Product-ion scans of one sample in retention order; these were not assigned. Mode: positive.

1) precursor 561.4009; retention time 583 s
81.0319 2
131.0649 3
133.0827 2
158.9592 2
164.9192 2
203.9565 3
217.1083 2
221.1366 2
226.9719 2
227.1950 3
235.1654 2
281.2978 4
282.2812 10
310.3061 6
321.0256 2
363.8210 3
365.0144 2
382.2798 2
394.2109 2
401.1919 2
407.2954 2
423.9507 2
457.2812 3
458.2663 2
491.2057 2
515.3193 6
517.2973 3
541.3972 3
558.5518 2
558.6907 3
559.2302 3
559.2936 5
559.3852 45
559.5222 15
559.8698 6
561.3979 100

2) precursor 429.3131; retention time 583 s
121.0979 3
133.0840 2
158.9695 4
160.9988 3
165.0926 2
231.9680 2
303.0317 2
311.2961 5
312.3042 2
319.0461 3
321.0146 2
324.3183 2
329.0077 2
329.1798 2
343.1699 2
361.2085 2
362.2968 3
415.2520 2
427.2453 4
427.3051 51
427.4023 3
429.3177 100

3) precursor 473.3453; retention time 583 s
80.9499 2
89.0557 3
98.9835 4
166.0881 3
177.0078 2
185.0148 2
190.9071 2
204.9331 2
233.0093 2
251.0521 2
293.1815 2
297.8759 2
303.8338 2
308.0061 2
313.0540 2
324.6827 3
328.0746 2
335.0501 3
345.0795 2
363.0979 2
365.3273 2
378.2625 2
386.8637 2
394.1249 2
398.2648 2
416.2860 3
424.2878 3
427.2762 2
428.1894 3
432.8003 2
442.2634 4
457.3623 3
471.2127 2
471.2634 2
471.3297 47
473.3459 100

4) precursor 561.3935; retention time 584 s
89.0563 2
107.9672 3
109.1002 2
115.1093 2
133.9838 2
140.0477 3
148.0869 3
163.9804 3
176.0350 3
193.0601 2
205.0318 3
217.9302 3
219.2175 2
225.1245 3
226.9406 3
243.1167 2
260.0013 3
263.0722 2
265.8357 2
282.2846 8
288.8150 3
301.1721 4
310.3095 4
468.4873 3
470.2990 2
500.2746 3
506.3158 3
516.3188 4
545.4976 3
553.3788 3
558.4431 3
558.5723 3
559.2911 5
559.3814 61
559.5203 19
561.3961 100

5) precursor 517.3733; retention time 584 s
109.1022 2
118.1236 2
124.9763 2
145.0173 2
163.0092 2
181.9505 3
190.8970 2
225.0645 2
259.2348 2
282.2924 2
284.2748 2
301.1747 2
321.1372 2
348.8044 2
350.8056 2
351.1582 3
351.2094 3
363.0615 2
372.9931 2
377.2163 3
400.2391 2
414.2963 4
417.2542 2
443.2827 2
478.1925 2
479.2759 2
498.4336 2
501.3208 2
503.2589 2
514.4357 3
514.5173 2
515.2029 3
515.3570 43
515.5140 2
515.8400 2
517.3713 100

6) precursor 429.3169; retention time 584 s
80.9465 5
89.0593 2
147.9609 4
163.0597 3
165.1597 3
184.9829 3
190.9771 2
195.1219 4
204.2481 5
250.2542 2
261.0725 4
262.7637 4
270.1430 2
298.9512 2
301.1403 5
305.2300 2
306.1788 3
307.8011 2
309.1031 3
311.2938 7
312.2896 5
316.1391 3
325.3269 6
326.2617 4
346.9801 3
365.1051 3
381.2602 4
405.2473 3
413.2855 4
415.8083 3
425.3014 4
426.2190 3
427.2124 5
427.3008 53
429.3182 100

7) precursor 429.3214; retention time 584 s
115.0758 2
166.9447 4
190.8974 4
203.0546 4
230.9401 3
243.0960 2
252.1371 3
259.8941 4
281.0795 3
311.2987 9
312.3066 7
313.1378 4
315.1324 3
324.3296 3
357.1618 3
358.9951 3
378.2413 3
404.0244 3
411.2511 3
412.2912 4
427.2046 3
427.3035 57
427.3362 25
429.3190 100

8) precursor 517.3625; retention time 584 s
102.1274 8
118.9216 4
123.9378 4
190.9000 8
204.0874 6
240.1118 5
257.0720 4
261.0741 9
264.1797 5
270.3172 4
284.8305 5
287.1797 4
290.8304 6
293.1721 3
311.2961 10
329.2152 5
333.0728 5
386.9985 5
391.1828 3
403.2573 5
413.2973 6
414.9949 4
429.3250 3
434.9744 3
451.1373 4
453.2075 4
463.5049 4
479.3152 14
480.3972 4
513.8608 3
515.2521 5
515.3605 100
515.5107 4

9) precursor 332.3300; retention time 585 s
80.9486 7
82.9450 8
91.0551 17
107.9661 23
119.0906 4
165.9275 5
195.1254 5
229.1560 5
240.2753 9
279.2261 6
284.1610 8
290.9612 5
296.3357 4
308.9672 5
330.2916 6
332.3305 100

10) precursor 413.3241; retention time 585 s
80.9481 21
127.0739 5
129.0574 7
158.9674 7
212.0768 4
216.9432 4
232.9601 6
239.1426 4
274.9021 6
282.8372 9
283.2589 4
284.7983 9
290.9449 4
305.0729 5
320.2597 5
370.9554 6
371.1821 7
372.1619 8
384.2516 9
389.7657 7
393.2864 3
411.0584 5
411.1492 6
411.1952 15
411.2658 4
411.3125 15
411.4705 5
413.3228 100

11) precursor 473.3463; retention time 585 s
80.9477 1
89.0588 2
90.9787 5
98.9816 2
132.0694 2
138.8922 2
142.9406 2
148.0619 2
154.0755 3
190.9870 2
216.9252 2
217.0872 2
235.1562 2
239.0844 1
268.0876 2
272.9719 1
305.0004 1
305.1553 3
314.0381 2
330.2265 3
343.2245 2
357.1446 3
368.1195 1
415.2791 2
435.3271 2
436.1844 2
459.2802 2
467.8267 2
470.3168 2
470.3737 2
470.4100 2
471.0875 2
471.2552 3
471.3294 43
471.3631 29
473.3461 100

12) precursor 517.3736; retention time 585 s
116.0836 1
161.0643 2
180.8818 2
208.9165 1
219.0383 1
220.8939 1
221.1384 2
283.1710 1
291.8460 1
300.7931 2
310.2214 1
312.8490 1
329.9005 1
339.0957 2
347.9750 1
350.2501 1
351.2275 1
353.0415 2
373.2463 2
387.8052 2
394.2996 2
399.2523 1
421.2440 2
429.2573 2
448.9162 1
459.2740 1
467.9122 2
471.8635 1
475.0215 1
479.3244 3
514.0042 1
514.5293 3
515.2859 5
515.3823 49
515.8599 3
517.3699 100

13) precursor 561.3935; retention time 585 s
80.9476 2
85.0984 2
87.0309 2
124.0864 2
171.1169 2
184.9739 2
186.0842 2
212.1017 2
228.9202 3
258.2820 2
266.1510 3
275.1498 2
282.2775 7
284.2946 3
292.7815 2
296.9861 3
310.2826 2
310.3040 2
320.9792 2
395.1818 2
397.2704 2
447.2998 2
479.3157 3
505.3740 2
508.0028 2
515.3124 12
536.3687 2
543.3792 2
545.3443 2
558.7122 2
559.2978 4
559.3273 4
559.3826 34
559.4182 51
559.5167 11
561.3951 100

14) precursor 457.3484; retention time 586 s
80.9488 8
82.9476 6
97.1086 8
131.0640 4
132.9840 4
175.0204 6
197.0065 3
204.9188 6
206.8948 4
214.1490 3
219.0615 5
237.9559 4
237.9965 4
248.8693 6
267.0312 4
283.8396 5
284.8168 4
290.8187 4
300.9936 5
313.0593 3
342.7782 3
343.1218 3
348.9316 4
367.1948 3
371.1673 5
371.2022 3
415.2420 4
416.2509 4
455.1288 3
455.3267 4
455.3770 5
457.3510 100

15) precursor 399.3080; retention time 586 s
80.9478 8
99.0442 5
101.0952 12
177.1594 5
189.0031 4
195.1053 5
198.1258 5
199.0727 32
200.0801 7
230.9164 5
233.9190 5
234.7890 7
241.9380 5
249.2730 10
272.9457 4
279.0207 5
280.1984 6
285.2568 5
296.2894 8
296.3166 6
298.2968 6
299.1330 7
299.1653 55
309.2790 5
311.2957 25
338.3284 9
340.9665 8
343.1435 6
353.2177 7
378.0021 7
396.4688 13
397.2174 5
397.2859 15
397.3340 7
397.3771 5
399.3060 100

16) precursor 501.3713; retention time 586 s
107.9601 5
121.0141 3
164.9161 4
169.0622 3
175.0361 4
176.1358 3
190.9083 6
216.9296 4
217.1058 7
233.0967 6
234.8479 3
248.8837 4
274.1238 3
335.0997 6
345.9690 3
354.2203 3
362.1020 3
373.1776 5
398.9493 5
399.2194 6
433.0836 3
438.9274 4
445.2315 3
457.2761 8
458.2936 6
464.1740 3
498.2444 3
498.3249 4
498.4593 3
498.4908 3
499.0152 3
499.1340 3
499.2791 6
499.3428 7
499.3736 11
501.3749 100

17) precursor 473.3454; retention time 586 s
85.1035 2
98.9851 2
107.9689 2
142.1253 1
148.9386 2
190.8983 2
200.8699 1
203.0256 1
221.1460 2
239.0240 3
246.9465 2
291.9912 1
309.8267 1
334.0457 1
363.1738 2
366.9839 2
388.1614 2
406.1274 1
416.1165 2
419.2237 1
425.3668 1
426.7778 1
453.0362 2
453.2728 2
453.3103 1
454.3613 2
467.2576 1
467.8312 1
467.8690 1
469.9001 1
470.2189 2
470.3622 2
471.1969 1
471.3290 36
471.3618 28
473.3433 100

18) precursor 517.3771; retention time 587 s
83.0846 1
99.9831 2
118.1242 1
178.1108 2
183.9695 1
207.0519 2
232.0944 1
233.0710 2
255.0651 2
290.9617 2
303.1213 2
304.7835 1
307.8402 1
312.3109 3
320.0063 2
321.2402 1
337.0997 2
345.1491 1
351.1696 2
357.3641 2
373.1530 1
382.2466 3
397.2960 2
427.3163 2
453.1917 2
454.1993 2
463.0240 1
468.8276 1
477.0577 1
479.3269 3
502.5555 1
514.4930 1
515.2878 6
515.3582 51
515.5964 2
517.3705 100

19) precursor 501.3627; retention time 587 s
80.9481 58
82.9456 33
86.1056 39
87.0450 38
101.0713 100
107.9652 31
127.9119 34
149.0648 39
164.1884 28
165.9237 31
167.9152 45
169.0412 40
190.8959 38
204.9214 35
240.0047 36
242.0741 30
285.1082 29
330.9175 35
358.1855 36
377.0687 30
399.2480 36
409.0460 36
431.2418 31
438.4082 29
440.1945 29
456.2132 30
457.2738 34
457.3387 81
458.3976 36
480.9896 43
482.3329 31
497.3228 28
498.3565 86
499.1273 40
499.3167 31
499.3574 35

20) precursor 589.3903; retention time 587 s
123.1188 11
175.1359 11
177.1164 15
185.9746 15
218.9207 13
250.8582 16
251.1254 17
251.1642 14
254.9315 12
259.9461 10
308.2894 11
310.3125 36
310.8600 14
312.9170 11
355.6582 18
363.2037 17
365.1126 13
375.9598 11
421.1084 12
421.1831 11
421.2248 31
423.2123 29
429.2224 12
453.3278 12
455.1540 14
472.3094 28
474.3113 10
481.8050 13
528.0248 12
547.0109 10
558.0070 10
570.1982 13
574.3956 11
587.3779 17
587.4468 43
587.5479 100

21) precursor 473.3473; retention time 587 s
96.9239 4
107.9649 3
138.9050 3
163.0739 3
232.9106 4
302.9496 2
322.3257 2
324.7563 2
325.2659 3
334.8482 3
335.0519 3
337.0849 2
341.2289 3
347.7981 3
358.0554 2
376.2471 3
393.2233 3
394.1663 2
413.1344 1
414.9553 2
425.3209 2
426.2177 4
428.2435 2
432.9735 3
435.3544 2
470.4502 2
471.0981 3
471.3278 56
473.3457 100

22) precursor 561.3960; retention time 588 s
188.1090 3
188.9037 2
191.1868 2
201.1156 2
215.1149 2
220.0557 2
225.8825 2
230.0352 2
235.2018 2
250.9506 2
264.1804 2
282.2785 2
299.3024 2
304.2382 3
310.3134 4
322.1274 2
410.3092 2
410.9151 2
416.2520 2
424.8536 2
457.2957 3
479.0004 2
479.3261 2
515.3086 5
516.1613 2
516.3232 2
525.2452 2
528.3311 2
542.4180 2
558.3008 2
558.3586 4
559.3849 49
559.5154 15
559.8269 2
559.8708 3
561.3951 100

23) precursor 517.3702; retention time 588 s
80.9502 3
102.0626 2
117.9968 2
118.0853 2
133.0844 3
137.0089 2
153.0611 3
162.9973 2
196.0835 2
200.9054 3
249.0461 2
255.1434 2
277.0953 2
294.1971 2
307.2097 2
308.2099 2
329.7180 2
337.1625 2
341.1411 2
382.2528 2
385.1522 2
411.2771 3
443.8480 3
455.2524 2
463.3346 2
466.8759 2
479.3095 3
481.3932 2
503.4668 2
514.2284 2
514.3508 2
514.5442 2
515.3575 55
515.3844 53
515.8330 3
517.3700 100

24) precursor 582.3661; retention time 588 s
80.9499 24
87.0394 20
97.1010 21
99.1164 21
107.9676 44
131.0887 26
147.0515 21
186.9009 18
189.1269 18
248.1905 20
261.1620 17
264.1945 33
283.2672 40
287.1190 19
300.3118 17
305.2203 19
311.2917 23
387.1909 32
407.3521 27
413.1930 32
425.3063 18
437.2362 18
446.0784 19
480.2481 21
497.3221 23
542.2084 18
557.3807 20
559.0175 23
559.3613 35
567.3583 18
567.4162 30
579.3674 47
579.9042 18
580.2781 18
580.4036 22
582.3690 100

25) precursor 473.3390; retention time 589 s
80.9467 5
82.9443 2
99.9914 2
107.9649 3
137.0851 2
198.9439 2
205.0705 2
288.8554 2
351.1568 2
388.2151 2
401.8306 2
409.2017 2
437.2992 2
454.2719 2
468.2794 2
470.3363 2
470.3951 2
471.0956 3
471.2452 2
471.3341 74
471.4966 2
471.7733 2
473.3455 100

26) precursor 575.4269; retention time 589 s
81.0282 25
157.1149 39
164.9217 30
190.9022 21
194.1163 23
224.1519 29
226.9583 34
243.1628 22
249.0993 24
256.0947 23
318.7968 27
331.0378 30
382.0975 29
395.1782 28
404.9450 25
411.1112 32
428.0316 33
495.1937 30
517.3669 21
518.3777 21
527.3593 48
535.1242 32
567.3825 21
572.3819 40
572.4305 50
573.3060 48
573.4003 100

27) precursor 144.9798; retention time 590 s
84.0446 3
103.9539 2
121.9653 100
122.9527 3
128.1212 3
131.9634 12
144.9798 28

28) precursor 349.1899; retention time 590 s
80.9459 19
138.1325 28
177.0746 23
177.1351 20
191.0268 13
211.2094 20
215.1078 28
239.1577 15
263.1620 15
281.1679 15
313.1420 18
341.2409 17
347.1686 100

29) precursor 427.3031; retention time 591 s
80.9419 5
82.9440 5
99.1217 6
148.9424 6
173.1142 5
184.1439 4
191.0756 6
203.0663 6
211.0863 4
227.1982 6
228.9654 6
258.1010 4
267.9554 8
269.1204 7
272.2502 5
274.2830 5
288.8947 10
293.0001 6
295.7847 4
303.7563 7
305.9980 4
324.3216 8
325.3218 5
367.1875 4
371.1724 7
372.1787 6
389.1755 5
408.3570 5
410.3638 5
422.8894 8
424.4577 10
425.2475 8
425.2833 7
425.3381 6
425.4585 10
427.3021 100

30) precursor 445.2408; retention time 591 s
83.0836 7
104.9877 5
132.9851 6
137.0556 3
188.9067 4
199.0672 6
208.0447 4
208.8921 9
219.0978 4
243.0979 3
272.8071 6
276.9331 4
285.1561 6
301.1323 4
308.9994 5
313.3123 5
323.9728 4
341.1961 4
342.8364 4
353.1962 6
357.1628 3
374.9471 4
377.2381 4
378.9015 3
387.1830 5
391.2122 6
397.2661 5
399.2462 25
400.0239 7
406.8221 4
442.2831 7
442.4551 5
443.2010 6
443.2933 30
443.3361 98
445.2401 100

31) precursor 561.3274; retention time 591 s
88.0461 3
107.9670 7
140.0443 3
161.0153 3
176.0817 3
177.1131 4
184.9745 5
196.8651 3
261.1407 4
276.8998 3
282.2902 3
286.9603 5
299.3054 3
310.1389 4
313.1267 4
326.7410 3
367.1830 3
405.1564 4
413.3016 3
431.0980 3
455.1024 3
457.2896 3
458.2950 3
470.3210 3
479.3208 7
491.3216 5
514.4720 4
515.3259 3
516.3304 3
518.3636 3
559.1263 4
559.2821 6
559.3337 11
559.3851 74
559.5203 25
561.3261 100

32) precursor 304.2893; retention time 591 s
85.1034 92
124.0881 94
135.0045 56
212.2359 72
239.9214 64
251.0869 100
259.1259 64
302.3132 69

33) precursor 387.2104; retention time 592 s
80.9469 13
81.0679 3
90.9744 6
146.9125 7
160.0353 7
167.0545 4
192.9873 4
215.1622 4
216.9144 3
216.9451 7
221.0332 4
260.9658 4
264.8745 3
313.1960 3
314.9805 5
319.7101 5
321.3273 4
323.0368 5
333.0190 5
341.1935 12
341.7567 5
342.1953 4
343.1923 4
359.2347 3
371.2293 5
385.0128 8
385.1700 3
385.2585 51
385.2925 100

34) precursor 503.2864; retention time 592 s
80.9487 5
82.9472 3
83.0228 4
90.0615 4
107.9638 6
121.1046 3
147.0532 3
149.0608 4
184.8867 4
201.1219 5
204.0597 6
217.0894 5
221.0086 3
238.1448 4
245.1370 5
254.1379 4
321.2267 3
332.2177 4
333.1947 4
334.7264 3
341.1176 5
385.1870 4
386.1893 3
396.3275 4
399.2018 3
409.7815 3
411.2087 3
415.2017 3
457.2443 4
457.2907 4
457.4155 5
500.2412 3
500.5110 5
501.1574 4
501.3766 100
503.2843 83

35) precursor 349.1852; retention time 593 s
85.1027 6
95.0834 7
96.9253 5
107.9726 8
226.1868 5
227.2174 7
269.2107 4
292.9207 4
326.2918 5
347.1597 4
347.2320 15
349.1814 100

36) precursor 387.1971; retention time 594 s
80.9504 5
91.0558 6
184.8871 5
254.8751 4
297.2861 3
300.0735 11
324.9976 3
339.3308 4
341.1559 4
341.1926 14
342.9467 6
344.9717 4
355.6826 5
369.3906 7
376.2714 5
384.7983 5
385.0959 7
385.1737 17
385.2520 27
385.2923 42
387.2002 100

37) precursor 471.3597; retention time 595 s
85.1039 5
86.1064 5
90.9787 4
190.9012 4
198.0302 6
219.0161 4
226.0510 4
227.0608 5
232.8934 4
250.2217 4
257.1015 6
257.2465 9
284.8175 5
304.0094 6
317.1559 4
336.8808 4
349.1587 5
353.1606 4
369.2346 4
369.9017 4
401.9697 6
404.9300 4
410.2361 5
413.2129 4
427.3005 4
448.2339 4
452.3585 5
453.3725 4
468.2519 4
468.3916 8
469.1628 7
469.2292 4
469.3218 14
469.3889 4
469.4808 4
471.3616 100

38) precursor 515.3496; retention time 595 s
118.0406 51
131.0681 42
133.0852 54
155.9683 39
165.1648 54
165.9214 59
177.1158 58
183.0864 51
198.0874 54
206.8821 58
272.0001 41
283.2672 61
295.2034 41
311.3078 39
315.9953 41
320.2221 42
325.9075 46
343.1343 46
344.9811 53
346.1253 46
350.8389 59
365.1130 51
469.3077 44
475.0049 39
495.0909 59
495.4035 100
497.3818 54
511.7575 44
512.2711 49
512.3269 75
512.4052 71
512.8297 90
513.3528 83
513.4167 63
513.5057 80
513.8156 51

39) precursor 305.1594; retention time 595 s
80.9470 9
90.9751 2
91.0554 11
140.9692 4
158.9052 4
167.9184 3
188.0539 3
212.2373 9
213.2407 6
219.9745 3
233.1382 4
242.9078 3
246.9416 4
265.0367 4
299.0611 3
303.1439 6
303.2112 4
303.2961 4
305.1571 100

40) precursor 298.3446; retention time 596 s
80.9507 4
87.0415 4
133.0816 7
144.9845 6
150.0252 6
158.1857 6
186.2215 14
211.1014 6
234.9212 4
255.1623 7
264.2346 5
267.1869 5
298.3472 100

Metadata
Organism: Homo sapiens
MS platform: maXis impact HD
Extract: 90% ethanol-water
Method: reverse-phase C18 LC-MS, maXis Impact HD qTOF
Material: stool (fecal swab)
Data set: American Gut Phase 1 - Metabolomics
Tags: human, stool, fecal, metabolome
Repository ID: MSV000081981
